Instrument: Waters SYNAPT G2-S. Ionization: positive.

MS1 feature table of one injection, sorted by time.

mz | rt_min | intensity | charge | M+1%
247.892 | 0.27 | 3.7e2 | - | -
156.043 | 0.38 | 3.6e2 | - | -
173.984 | 0.44 | 3.4e2 | - | -
142.949 | 0.71 | 1.8e3 | - | -
166.050 | 0.77 | 1.7e3 | - | -
280.093 | 0.77 | 9.2e2 | - | -
155.082 | 0.77 | 8.4e2 | - | -
204.086 | 0.85 | 2.1e3 | - | -
302.086 | 0.85 | 1.3e3 | - | -
245.150 | 0.85 | 1.1e3 | - | -
138.067 | 0.85 | 4.7e2 | - | -
226.069 | 0.91 | 2.1e3 | - | -
144.066 | 0.91 | 1.7e3 | - | -
186.076 | 0.91 | 7.0e2 | - | -
223.938 | 0.91 | 5.5e2 | - | -
182.067 | 0.99 | 2.2e3 | - | -
186.022 | 0.99 | 1.9e3 | - | -
240.096 | 0.99 | 1.9e3 | - | -
160.097 | 0.99 | 1.7e3 | - | -
230.981 | 0.99 | 1.6e3 | - | -
364.063 | 0.99 | 1.6e3 | - | -
173.056 | 0.99 | 1.1e3 | - | -
233.114 | 0.99 | 9.7e2 | - | -
173.961 | 0.99 | 9.1e2 | - | -
227.103 | 0.99 | 8.8e2 | - | -
124.992 | 0.99 | 8.2e2 | - | -
261.094 | 0.99 | 7.3e2 | - | -
360.128 | 0.99 | 4.8e2 | - | -
101.977 | 0.99 | 4.2e2 | - | -
194.081 | 1.05 | 1.9e3 | - | -
378.140 | 1.05 | 1.4e3 | - | -
197.007 | 1.05 | 1.3e3 | - | -
157.048 | 1.05 | 1.3e3 | - | -
177.066 | 1.05 | 1.2e3 | - | -
284.074 | 1.05 | 9.2e2 | - | -
396.149 | 1.05 | 7.5e2 | - | -
148.061 | 1.05 | 7.3e2 | - | -
298.055 | 1.05 | 6.7e2 | - | -
202.108 | 1.05 | 6.4e2 | - | -
212.053 | 1.11 | 2.1e3 | - | -
